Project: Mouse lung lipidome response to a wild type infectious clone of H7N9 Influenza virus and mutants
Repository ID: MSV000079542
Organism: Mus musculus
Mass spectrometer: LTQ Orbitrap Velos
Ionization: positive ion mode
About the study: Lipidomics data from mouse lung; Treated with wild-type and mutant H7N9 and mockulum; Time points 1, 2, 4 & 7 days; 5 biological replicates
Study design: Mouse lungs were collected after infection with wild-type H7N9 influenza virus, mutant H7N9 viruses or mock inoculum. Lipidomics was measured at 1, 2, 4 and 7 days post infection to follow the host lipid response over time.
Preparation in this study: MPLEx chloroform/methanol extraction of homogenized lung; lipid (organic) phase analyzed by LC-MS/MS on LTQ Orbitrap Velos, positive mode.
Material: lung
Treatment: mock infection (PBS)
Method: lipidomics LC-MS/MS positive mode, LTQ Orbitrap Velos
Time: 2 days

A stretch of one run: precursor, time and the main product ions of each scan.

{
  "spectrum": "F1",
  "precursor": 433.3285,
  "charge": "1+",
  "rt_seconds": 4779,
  "moz": [85.1152, 127.0611, 141.0644, 275.0684, 289.1612, 293.2013, 307.1752, 320.9189, 322.9243, 415.3959],
  "y": [34, 53, 56, 100, 92, 27, 24, 50, 38, 28]
}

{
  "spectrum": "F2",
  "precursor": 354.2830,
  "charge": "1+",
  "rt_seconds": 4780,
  "moz": [103.0145, 175.0320, 336.3206, 337.1923],
  "y": [100, 70, 7, 31]
}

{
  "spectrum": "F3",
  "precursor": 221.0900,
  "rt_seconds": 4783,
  "moz": [102.9518, 104.9675, 116.9675, 118.9831, 132.9986, 136.9934, 160.9259, 161.0296, 179.0401, 221.0866],
  "y": [1, 3, 2, 32, 2, 1, 2, 29, 8, 100]
}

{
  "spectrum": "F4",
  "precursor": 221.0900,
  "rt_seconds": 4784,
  "moz": [123.1254, 137.1283, 161.0547, 163.1131, 165.1075, 175.1682, 179.0735, 193.1624, 203.1059, 204.0621],
  "y": [9, 7, 25, 11, 11, 14, 17, 12, 100, 7]
}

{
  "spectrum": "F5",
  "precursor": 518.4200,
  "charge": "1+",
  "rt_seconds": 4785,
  "moz": [419.3163, 458.3182, 459.3577, 460.3354, 461.3802, 473.3683, 483.3984, 499.5047, 500.4457, 501.3691],
  "y": [64, 18, 18, 17, 13, 34, 25, 23, 100, 70]
}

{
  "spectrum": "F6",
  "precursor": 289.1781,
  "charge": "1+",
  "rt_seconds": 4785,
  "moz": [106.0857, 107.0890, 116.9083, 144.9394, 172.9703, 174.9133, 190.9807, 227.1985, 228.2025, 229.0326],
  "y": [48, 15, 17, 15, 100, 81, 7, 7, 19, 22]
}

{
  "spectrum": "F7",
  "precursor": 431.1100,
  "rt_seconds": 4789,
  "moz": [208.9505, 210.9989, 237.1020, 318.9230, 320.1306, 320.9130, 321.9156, 343.0251, 371.1900, 413.3408],
  "y": [10, 6, 39, 52, 5, 100, 5, 18, 8, 18]
}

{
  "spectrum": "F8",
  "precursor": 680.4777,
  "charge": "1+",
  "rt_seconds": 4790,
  "moz": [486.9977, 606.4396, 622.0364, 623.0976, 624.4955, 627.1290, 644.8425, 645.6907, 662.5479, 663.5362],
  "y": [6, 9, 5, 12, 36, 14, 11, 7, 100, 38]
}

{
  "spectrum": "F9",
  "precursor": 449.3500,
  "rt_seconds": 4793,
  "moz": [85.1073, 141.0485, 142.0700, 289.0089, 290.1104, 291.0849, 308.1288, 309.1384, 389.2829, 431.3860],
  "y": [27, 84, 54, 41, 100, 100, 26, 33, 23, 76]
}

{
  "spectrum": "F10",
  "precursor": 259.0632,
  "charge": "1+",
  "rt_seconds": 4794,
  "moz": [157.0054, 199.1695, 201.1310, 203.2397, 213.1378, 217.0120, 227.0327, 231.1764, 241.1366, 242.1176],
  "y": [20, 26, 12, 10, 15, 47, 21, 14, 100, 54]
}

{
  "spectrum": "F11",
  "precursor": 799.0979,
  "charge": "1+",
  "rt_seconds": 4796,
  "moz": [429.1263, 525.6644, 604.9896, 711.7468, 738.5074, 739.6748, 740.7301, 755.6797, 780.7928, 781.7841],
  "y": [15, 18, 15, 15, 19, 78, 42, 21, 79, 100]
}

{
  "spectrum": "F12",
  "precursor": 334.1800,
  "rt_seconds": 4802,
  "moz": [97.0731, 101.0240, 109.0973, 113.0276, 123.0579, 149.0380, 167.0472, 171.0319, 316.2087, 317.2090],
  "y": [44, 52, 23, 53, 23, 22, 27, 48, 100, 98]
}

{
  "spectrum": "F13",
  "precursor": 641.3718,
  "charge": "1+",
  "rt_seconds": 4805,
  "moz": [194.9840, 283.2441, 311.2908, 567.5444, 581.2915, 582.6284, 583.3959, 622.5813, 623.5591, 624.5392],
  "y": [38, 28, 18, 22, 29, 17, 34, 36, 100, 31]
}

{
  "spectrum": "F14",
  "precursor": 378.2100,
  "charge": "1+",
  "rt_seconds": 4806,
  "moz": [99.0639, 100.1262, 123.1092, 248.1829, 318.1796, 320.2282, 333.2802, 343.2661, 360.3038, 361.2787],
  "y": [20, 21, 18, 14, 24, 13, 18, 24, 100, 51]
}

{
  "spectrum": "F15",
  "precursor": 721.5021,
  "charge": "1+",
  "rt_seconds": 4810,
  "moz": [100.1118, 181.0833, 184.0721, 185.0748, 189.2307, 281.8275, 368.2111, 418.3424, 445.9909, 634.4489],
  "y": [10, 6, 100, 15, 6, 5, 6, 6, 5, 6]
}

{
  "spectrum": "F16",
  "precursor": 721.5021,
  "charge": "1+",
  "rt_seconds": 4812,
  "moz": [184.0206, 547.4592, 589.4789, 591.4119, 623.5367, 661.4697, 663.5414, 703.0397, 703.6492, 704.6238],
  "y": [20, 15, 17, 16, 27, 89, 19, 42, 100, 19]
}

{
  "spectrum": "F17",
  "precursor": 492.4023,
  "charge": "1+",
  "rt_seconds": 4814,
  "moz": [433.2785, 435.0604, 447.3457, 448.3337, 449.1761, 457.4255, 475.3377, 476.3534],
  "y": [5, 2, 15, 100, 2, 2, 15, 3]
}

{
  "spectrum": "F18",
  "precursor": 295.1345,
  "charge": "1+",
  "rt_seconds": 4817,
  "moz": [123.0509, 149.1951, 221.1696, 235.0576, 237.0665, 249.1797, 253.1451, 259.3143, 277.2201, 278.2370],
  "y": [6, 7, 7, 14, 100, 7, 7, 11, 91, 9]
}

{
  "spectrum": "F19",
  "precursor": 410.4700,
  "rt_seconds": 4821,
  "moz": [216.9757, 350.4136, 351.3644, 352.2728, 353.2567, 368.9209, 374.3123, 392.2931, 393.2865, 410.4707],
  "y": [8, 3, 1, 1, 1, 2, 1, 11, 7, 100]
}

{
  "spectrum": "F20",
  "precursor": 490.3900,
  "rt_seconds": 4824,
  "moz": [97.0386, 100.1115, 135.0213, 159.9004, 263.0785, 330.1668, 356.2865],
  "y": [2, 100, 2, 3, 3, 3, 3]
}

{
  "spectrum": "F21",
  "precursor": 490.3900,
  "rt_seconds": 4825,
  "moz": [391.3003, 430.3124, 432.3690, 444.5126, 445.4294, 450.1337, 454.1881, 455.2197, 472.3141, 473.3574],
  "y": [89, 31, 16, 11, 35, 16, 12, 17, 100, 51]
}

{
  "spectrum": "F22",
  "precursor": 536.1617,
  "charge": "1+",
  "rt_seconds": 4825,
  "moz": [149.0440, 167.0544, 221.0830, 223.0622, 281.0496, 299.0601, 341.0158, 344.9743, 359.0264, 415.0345],
  "y": [55, 12, 12, 9, 75, 100, 10, 25, 15, 40]
}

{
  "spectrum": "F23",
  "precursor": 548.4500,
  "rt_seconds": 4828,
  "moz": [306.2446, 448.3156, 449.4091, 475.4420, 488.3473, 489.5580, 490.6972, 512.5055, 530.4678, 531.4033],
  "y": [13, 14, 36, 30, 21, 11, 12, 12, 100, 63]
}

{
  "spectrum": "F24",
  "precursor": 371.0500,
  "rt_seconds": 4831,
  "moz": [116.9674, 159.0140, 195.0347, 268.9481, 285.0080, 310.9951, 329.0054, 353.0417, 355.0676, 371.0525],
  "y": [15, 3, 100, 9, 3, 11, 11, 4, 3, 6]
}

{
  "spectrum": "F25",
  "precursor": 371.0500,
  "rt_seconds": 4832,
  "moz": [128.9580, 147.0119, 195.0101, 241.1159, 259.1492, 295.0826, 311.0319, 329.0048, 353.1644, 355.0885],
  "y": [8, 7, 12, 10, 26, 8, 8, 56, 18, 100]
}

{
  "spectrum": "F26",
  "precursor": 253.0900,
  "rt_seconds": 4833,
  "moz": [100.1117, 108.9261, 116.9676, 126.9365, 132.9623, 150.9726, 168.9831, 195.0350, 211.0297, 235.1668],
  "y": [6, 44, 6, 12, 18, 4, 100, 8, 22, 5]
}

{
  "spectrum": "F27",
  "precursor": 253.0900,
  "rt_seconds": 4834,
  "moz": [59.0896, 168.9182, 179.1590, 192.9902, 195.0010, 197.1203, 207.1913, 210.9622, 217.1577, 235.1580],
  "y": [9, 7, 5, 19, 21, 5, 5, 100, 12, 57]
}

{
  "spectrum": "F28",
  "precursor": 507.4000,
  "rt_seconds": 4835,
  "moz": [447.4182, 448.3450, 449.2482, 450.0094, 461.4359, 462.4724, 471.4771, 488.5579, 489.4382, 490.4286],
  "y": [24, 12, 13, 20, 11, 85, 11, 8, 100, 12]
}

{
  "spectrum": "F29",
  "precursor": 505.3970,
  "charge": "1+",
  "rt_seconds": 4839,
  "moz": [417.3565, 445.3805, 446.1889, 447.1886, 448.2063, 460.2847, 486.6900, 487.4050, 488.3791, 496.8974],
  "y": [19, 25, 16, 19, 18, 12, 19, 100, 29, 13]
}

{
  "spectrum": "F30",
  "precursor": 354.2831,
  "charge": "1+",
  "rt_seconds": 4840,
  "moz": [103.0582, 175.0654, 336.4110, 337.2552],
  "y": [100, 70, 8, 33]
}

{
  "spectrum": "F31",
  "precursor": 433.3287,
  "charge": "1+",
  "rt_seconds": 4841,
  "moz": [85.1061, 127.0415, 141.0464, 274.9996, 289.0403, 293.1150, 307.2079, 320.8699, 322.8775, 415.3795],
  "y": [31, 53, 63, 98, 100, 32, 25, 66, 41, 22]
}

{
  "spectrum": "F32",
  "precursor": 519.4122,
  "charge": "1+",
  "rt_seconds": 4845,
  "moz": [255.0803, 420.3931, 431.3309, 445.3705, 459.4824, 461.2742, 474.2497, 475.3945, 501.4484, 502.4805],
  "y": [9, 9, 10, 16, 21, 23, 8, 11, 100, 17]
}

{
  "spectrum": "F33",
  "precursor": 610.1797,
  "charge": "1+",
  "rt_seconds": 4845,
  "moz": [149.0440, 221.0828, 239.0936, 281.0494, 283.2613, 285.0080, 299.0600, 355.0677, 400.9824, 415.0338],
  "y": [16, 25, 13, 15, 9, 29, 19, 100, 12, 8]
}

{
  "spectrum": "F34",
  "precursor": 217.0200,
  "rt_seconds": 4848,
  "moz": [155.0722, 157.0940, 158.0635, 159.1724, 173.0436, 175.1311, 176.0453, 189.2070, 199.0804, 200.0888],
  "y": [36, 91, 28, 16, 62, 21, 42, 17, 100, 15]
}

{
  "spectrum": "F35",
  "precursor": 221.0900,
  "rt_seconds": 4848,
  "moz": [102.9519, 104.9675, 116.9675, 118.9831, 132.9986, 136.9936, 160.9257, 161.0297, 179.0403, 221.0866],
  "y": [1, 3, 2, 34, 2, 1, 2, 29, 8, 100]
}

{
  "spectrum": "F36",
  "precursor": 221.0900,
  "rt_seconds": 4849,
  "moz": [121.1520, 135.1652, 147.1354, 149.0290, 161.0594, 163.1640, 175.1582, 179.1621, 193.0522, 203.2117],
  "y": [9, 6, 5, 5, 38, 19, 13, 23, 21, 100]
}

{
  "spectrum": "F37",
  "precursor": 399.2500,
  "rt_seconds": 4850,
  "moz": [129.0495, 198.9877, 255.0951, 267.1258, 273.1747, 299.1042, 299.9832, 339.2021, 381.2054, 382.2419],
  "y": [3, 13, 19, 2, 5, 100, 2, 2, 11, 2]
}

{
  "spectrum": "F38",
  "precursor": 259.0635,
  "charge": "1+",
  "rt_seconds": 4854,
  "moz": [156.9456, 175.1489, 185.1151, 199.0874, 203.1272, 216.9980, 231.2550, 240.2269, 241.1455, 242.1487],
  "y": [20, 13, 17, 39, 10, 54, 14, 8, 100, 54]
}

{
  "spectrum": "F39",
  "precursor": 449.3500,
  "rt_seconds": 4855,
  "moz": [85.0742, 99.0731, 141.1035, 142.0902, 289.2292, 290.1758, 291.1625, 308.1895, 309.1629, 431.3995],
  "y": [30, 27, 86, 63, 46, 100, 94, 36, 38, 81]
}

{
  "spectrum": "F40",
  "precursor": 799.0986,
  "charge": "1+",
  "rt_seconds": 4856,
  "moz": [429.1498, 657.7279, 725.7108, 739.6306, 740.6599, 741.6025, 755.7827, 763.6630, 780.7426, 781.8120],
  "y": [15, 15, 17, 76, 26, 14, 15, 15, 46, 100]
}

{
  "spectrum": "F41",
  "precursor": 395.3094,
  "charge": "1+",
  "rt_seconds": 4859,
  "moz": [151.1264, 165.1701, 193.1803, 307.2809, 335.2212, 337.2485, 349.3983, 359.3637, 377.3111, 378.3760],
  "y": [10, 7, 7, 8, 18, 7, 7, 10, 100, 12]
}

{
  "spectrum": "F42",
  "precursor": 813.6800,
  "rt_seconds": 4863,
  "moz": [184.0132, 628.5896, 673.6213, 725.7120, 739.6940, 754.8375, 755.8656, 794.9891, 795.7804, 796.7164],
  "y": [100, 17, 4, 4, 3, 5, 5, 9, 37, 6]
}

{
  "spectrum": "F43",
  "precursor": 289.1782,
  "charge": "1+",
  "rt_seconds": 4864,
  "moz": [106.0857, 107.0890, 116.9084, 144.9395, 162.9724, 172.9705, 174.9135, 228.2026, 229.0329, 271.1676],
  "y": [55, 13, 19, 20, 8, 100, 87, 22, 16, 8]
}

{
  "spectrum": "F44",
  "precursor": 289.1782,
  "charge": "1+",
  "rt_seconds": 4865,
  "moz": [107.1272, 205.2111, 228.9117, 230.0106, 231.2383, 243.1969, 247.1707, 254.2387, 271.1866, 272.2621],
  "y": [12, 7, 51, 12, 7, 7, 6, 5, 100, 18]
}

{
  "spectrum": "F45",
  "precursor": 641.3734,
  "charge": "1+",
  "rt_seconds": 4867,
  "moz": [194.9647, 283.2140, 311.3340, 511.4593, 567.4124, 581.4183, 583.4266, 622.7510, 623.5862, 624.5873],
  "y": [60, 30, 34, 28, 25, 42, 42, 47, 100, 44]
}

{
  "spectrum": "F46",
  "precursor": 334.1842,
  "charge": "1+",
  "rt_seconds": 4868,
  "moz": [97.1068, 101.0550, 109.1186, 113.0332, 115.1196, 149.0753, 169.1843, 171.1234, 316.2331, 317.2187],
  "y": [45, 54, 25, 32, 46, 31, 29, 28, 100, 81]
}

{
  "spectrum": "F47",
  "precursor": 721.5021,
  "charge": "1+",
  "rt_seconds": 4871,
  "moz": [100.1113, 140.1311, 181.0819, 184.0720, 185.0762, 294.1208, 299.9546, 335.7011, 440.3544, 660.7746],
  "y": [10, 6, 8, 100, 16, 5, 6, 5, 5, 6]
}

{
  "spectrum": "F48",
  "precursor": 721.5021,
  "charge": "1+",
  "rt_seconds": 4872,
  "moz": [184.0483, 533.5015, 575.4840, 591.2463, 647.5289, 661.5015, 663.5593, 685.5006, 702.7498, 703.6637],
  "y": [15, 16, 17, 22, 23, 55, 22, 16, 22, 100]
}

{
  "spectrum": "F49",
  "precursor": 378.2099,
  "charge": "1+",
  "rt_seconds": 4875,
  "moz": [99.0708, 113.0431, 115.0500, 315.2937, 318.1414, 320.2346, 342.2886, 359.3377, 360.2538, 361.2801],
  "y": [12, 16, 14, 14, 29, 18, 14, 26, 100, 53]
}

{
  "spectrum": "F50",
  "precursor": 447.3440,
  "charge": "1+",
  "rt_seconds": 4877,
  "moz": [99.1015, 141.0891, 149.0091, 289.0959, 307.1913, 431.1885],
  "y": [15, 66, 5, 100, 28, 2]
}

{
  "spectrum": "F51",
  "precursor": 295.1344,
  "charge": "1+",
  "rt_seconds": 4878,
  "moz": [123.1051, 149.1230, 207.0525, 235.1480, 237.1070, 253.2332, 259.2131, 267.2418, 277.2012, 278.2167],
  "y": [7, 7, 8, 15, 92, 7, 10, 8, 100, 7]
}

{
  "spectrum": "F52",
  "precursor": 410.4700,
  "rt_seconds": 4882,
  "moz": [100.1361, 216.9563, 350.3384, 351.1961, 365.2476, 369.2285, 374.3961, 375.3488, 392.3141, 393.2426],
  "y": [16, 69, 22, 5, 9, 12, 10, 8, 100, 39]
}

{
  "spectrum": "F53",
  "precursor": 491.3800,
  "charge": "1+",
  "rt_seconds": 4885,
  "moz": [329.2515, 392.3719, 403.3125, 431.4098, 433.3486, 435.3041, 455.2426, 473.3499, 474.3957, 482.9692],
  "y": [9, 13, 17, 23, 17, 13, 14, 100, 13, 9]
}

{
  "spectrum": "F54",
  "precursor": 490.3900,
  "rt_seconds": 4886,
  "moz": [100.1116, 123.0800, 154.0274, 195.0322, 197.8128, 198.2253, 254.1669, 304.0655, 377.8247, 420.2927],
  "y": [100, 3, 3, 5, 3, 3, 3, 3, 3, 3]
}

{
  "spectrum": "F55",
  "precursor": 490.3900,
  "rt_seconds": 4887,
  "moz": [391.2672, 427.2324, 432.3613, 445.4325, 450.0906, 454.4615, 455.2869, 472.4390, 473.4410, 481.4318],
  "y": [100, 13, 29, 23, 22, 13, 12, 79, 58, 11]
}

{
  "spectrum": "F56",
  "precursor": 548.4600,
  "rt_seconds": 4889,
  "moz": [97.0640, 100.1116, 101.1152, 109.1012, 248.0071, 288.7851, 342.1523, 370.3738, 436.6551],
  "y": [5, 100, 11, 5, 4, 4, 3, 4, 4]
}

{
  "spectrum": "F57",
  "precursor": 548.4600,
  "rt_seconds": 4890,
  "moz": [306.0543, 418.2972, 449.3488, 475.5126, 489.7054, 490.4899, 512.2880, 529.8519, 530.5619, 531.4564],
  "y": [14, 13, 53, 20, 15, 25, 15, 13, 100, 51]
}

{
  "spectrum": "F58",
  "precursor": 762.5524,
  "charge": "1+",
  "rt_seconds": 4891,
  "moz": [100.1117, 184.0723, 185.0759, 495.2632, 551.3254, 607.3881, 663.4512],
  "y": [100, 53, 2, 8, 14, 10, 2]
}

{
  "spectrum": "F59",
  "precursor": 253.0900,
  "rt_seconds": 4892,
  "moz": [100.1117, 108.9260, 116.9677, 126.9364, 132.9623, 150.9727, 168.9831, 195.0347, 211.0297, 235.1663],
  "y": [5, 43, 5, 11, 16, 4, 100, 7, 24, 4]
}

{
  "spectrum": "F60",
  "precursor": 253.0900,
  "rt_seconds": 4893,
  "moz": [123.0965, 151.1461, 169.0007, 179.1791, 193.0255, 195.0024, 207.2142, 211.0194, 217.2129, 235.1468],
  "y": [4, 3, 9, 4, 19, 19, 5, 100, 13, 64]
}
